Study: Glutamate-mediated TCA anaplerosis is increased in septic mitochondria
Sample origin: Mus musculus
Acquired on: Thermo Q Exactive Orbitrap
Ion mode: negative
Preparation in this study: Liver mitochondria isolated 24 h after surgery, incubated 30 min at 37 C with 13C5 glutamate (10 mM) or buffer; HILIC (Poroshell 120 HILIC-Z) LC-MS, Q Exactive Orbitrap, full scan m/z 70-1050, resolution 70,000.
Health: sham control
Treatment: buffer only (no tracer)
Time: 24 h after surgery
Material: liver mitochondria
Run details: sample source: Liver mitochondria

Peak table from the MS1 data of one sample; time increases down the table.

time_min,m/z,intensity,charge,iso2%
8.06,103.040,4.3e6,-,-
8.06,147.020,5.4e5,-,-
8.07,488.192,2.6e5,1,-
8.07,151.063,2.5e5,-,-
8.09,370.138,4.1e6,1,13
8.09,212.076,3.2e6,-,-
8.09,312.096,3.0e6,1,-
8.09,135.045,2.6e6,1,-
8.09,107.037,2.2e6,1,-
8.09,533.188,1.5e6,1,-
8.09,408.115,8.1e5,1,-
8.09,356.122,7.6e5,1,-
8.09,348.094,7.5e5,1,-
8.09,156.991,3.3e5,-,-
8.09,329.086,2.5e5,-,-
8.09,358.102,2.1e5,-,-
8.09,340.091,2.0e5,-,-
8.10,342.107,1.1e6,1,-
8.10,327.109,9.9e5,-,-
8.10,92.026,7.3e5,-,-
8.10,368.123,4.9e5,1,-
8.10,267.088,4.8e5,-,-
8.10,408.103,3.7e5,1,-
8.10,354.107,3.6e5,-,-
8.10,381.011,3.6e5,-,-
8.10,389.123,3.4e5,-,-
8.10,490.119,2.7e5,-,-
8.10,423.114,2.6e5,-,-
8.10,388.128,2.2e5,-,-
8.11,364.067,3.6e5,-,-
8.11,151.063,2.9e5,-,-
8.11,426.201,2.0e5,-,-
8.12,636.385,4.3e5,1,-
8.13,536.286,3.6e5,1,-
8.19,201.026,3.3e6,-,-
8.19,223.021,2.0e6,-,-
8.19,283.030,6.9e5,1,-
8.19,261.030,2.6e5,-,-
8.19,169.012,2.0e5,-,-
8.19,172.135,2.0e5,-,-
8.20,321.131,2.4e6,1,-
8.20,343.113,7.9e5,1,-
8.20,365.096,2.7e5,-,-
8.21,299.007,8.2e5,-,-
8.21,365.158,3.3e5,1,-
8.22,267.047,3.4e5,1,-
8.22,248.097,3.2e5,-,-
8.22,253.082,2.9e5,-,-
8.22,183.028,2.4e5,-,-
8.22,318.168,2.2e5,-,-
8.23,187.109,6.6e5,1,-
8.23,313.103,4.9e5,-,-
8.23,335.085,3.3e5,1,-
8.23,349.050,2.0e5,-,-
8.24,202.030,2.3e5,-,-
8.25,119.035,4.1e5,-,-
8.25,151.063,2.5e5,-,-
8.26,247.113,6.8e5,-,-
8.28,406.098,3.6e5,1,-
8.29,96.970,4.1e6,-,-
8.29,324.095,2.0e6,1,2
8.29,343.092,1.8e6,1,-
8.29,365.075,4.8e5,1,-
8.30,221.094,1.7e6,1,-
8.30,290.116,4.6e5,1,-
8.31,347.124,9.4e5,1,-
8.31,105.020,4.4e5,-,-
8.31,155.002,3.3e5,-,-
8.31,201.039,2.3e5,-,-
8.32,78.959,2.5e6,-,-
8.33,483.135,4.4e5,-,-
8.34,229.070,4.6e5,-,-
8.39,401.132,1.1e6,-,-
8.40,185.044,2.2e6,-,-
8.40,119.035,4.4e5,-,-
8.40,157.012,4.2e5,-,-
8.40,85.030,3.6e5,-,-
8.41,291.990,3.9e5,-,-
8.41,160.999,2.0e5,-,-
8.41,102.976,2.0e5,-,-
8.42,355.089,6.1e5,1,-
8.43,78.959,5.0e6,-,-
8.43,402.135,1.9e5,-,-
8.44,591.180,3.1e5,1,-
8.44,201.125,2.5e5,-,-
8.45,127.015,1.9e6,-,-
8.45,267.097,9.9e5,1,-
8.45,327.119,3.8e5,1,-
8.45,349.100,2.6e5,-,-
8.45,304.116,2.4e5,-,-
8.45,100.004,2.3e5,-,-
8.46,235.110,4.6e6,1,-
8.46,317.113,4.0e5,1,-
8.47,247.094,2.0e5,-,-
8.48,327.047,1.8e6,1,-
8.48,409.051,3.9e5,-,-
8.48,152.996,3.1e5,-,-
8.49,365.003,3.0e5,-,-
8.52,278.116,7.2e5,1,-
8.53,178.073,1.9e5,-,-
8.54,341.110,2.5e6,1,-
8.54,282.959,8.9e5,-,-
8.54,298.178,6.9e5,1,-
8.54,305.003,2.3e5,-,-
8.55,582.124,1.0e6,1,-
8.55,276.942,3.3e5,-,-
8.55,221.026,1.9e5,-,-
8.56,178.973,4.5e6,-,-
8.56,560.143,2.0e6,1,4
8.56,279.568,1.1e6,-,-
8.56,200.955,3.6e5,-,-
8.56,286.142,2.1e5,-,-
8.57,174.114,1.3e6,1,-
8.57,308.100,1.1e6,1,-
8.57,198.919,1.0e6,-,-
8.57,260.977,8.9e5,-,-
8.57,260.964,3.3e5,-,-
8.58,259.023,1.9e6,1,-
8.58,89.025,1.6e6,-,-
8.58,119.035,4.8e5,-,-
8.58,154.929,4.2e5,-,-
8.58,191.020,2.4e5,-,-
8.58,238.982,2.3e5,-,-
8.58,129.020,2.2e5,-,-
8.58,147.030,2.0e5,-,-
8.59,280.169,2.4e6,-,-
8.59,208.066,1.1e6,-,-
8.59,254.960,5.9e5,-,-
8.59,204.052,3.8e5,-,-
8.59,576.807,2.1e5,-,-
8.59,280.922,2.1e5,-,-
8.59,343.996,2.1e5,-,-
8.60,396.116,5.2e5,1,-
8.60,652.801,4.1e5,-,-
8.60,357.105,3.6e5,-,-
8.60,357.000,2.8e5,-,-
8.60,494.094,2.7e5,-,-
8.60,276.938,2.7e5,-,-
8.60,274.905,2.5e5,-,-
8.61,296.164,4.0e5,-,-
8.62,174.947,7.2e5,-,-
8.62,201.018,5.5e5,-,-
8.62,281.173,3.2e5,-,-
8.62,196.896,2.7e5,-,-
8.63,314.906,3.8e6,-,-
8.63,158.926,3.8e6,-,-
8.63,220.083,1.7e6,1,-
8.63,510.861,1.1e6,-,-
8.63,608.838,5.2e5,-,-
8.63,421.067,5.1e5,-,-
8.63,488.879,3.3e5,-,-
8.63,706.814,3.0e5,-,-
8.63,178.941,2.2e5,-,-
8.64,412.884,2.5e6,-,-
8.64,390.902,9.4e5,-,-
8.64,630.820,8.8e5,-,-
8.64,728.795,5.4e5,-,-
8.64,537.065,2.8e5,-,-
8.64,826.770,2.7e5,-,-
8.64,848.752,2.1e5,-,-
8.65,376.138,8.4e5,1,-
8.65,318.878,3.9e5,-,-
8.65,750.777,3.3e5,-,-
8.65,296.896,2.2e5,-,-
8.66,198.919,3.4e6,-,-
8.66,439.088,1.5e6,1,4
8.66,336.888,1.5e6,-,-
8.66,532.843,1.1e6,-,-
8.66,434.866,9.6e5,-,-
8.66,292.916,2.4e5,-,-
8.67,220.885,6.7e5,-,-
8.67,238.895,3.3e5,-,-
8.67,421.077,3.1e5,1,-
8.67,202.874,2.0e5,-,-
8.68,207.052,2.1e6,1,-
8.68,209.067,4.6e5,-,-
8.68,554.825,3.3e5,-,-
8.69,140.918,1.7e6,-,-
8.69,298.933,7.3e5,-,-
8.69,238.911,5.6e5,-,-
8.69,456.848,3.1e5,-,-
8.70,80.965,4.0e5,-,-
8.70,260.893,2.3e5,-,-
8.71,223.000,1.5e6,1,6
8.71,114.056,1.1e6,1,-
8.71,260.977,8.1e5,-,-
8.71,282.959,5.9e5,-,-
8.71,178.961,4.4e5,-,-
8.71,276.942,3.5e5,-,-
8.71,200.955,3.2e5,-,-
8.71,260.964,2.8e5,-,-
8.72,430.054,5.8e5,1,9
8.72,173.057,2.8e5,-,-
8.73,379.137,5.0e5,1,-
8.73,164.957,4.3e5,-,-
8.73,483.135,2.2e5,-,-
8.74,152.996,2.8e6,1,-
8.74,127.002,1.8e6,1,-
8.74,185.044,7.8e5,-,-
8.74,229.084,7.1e5,1,-
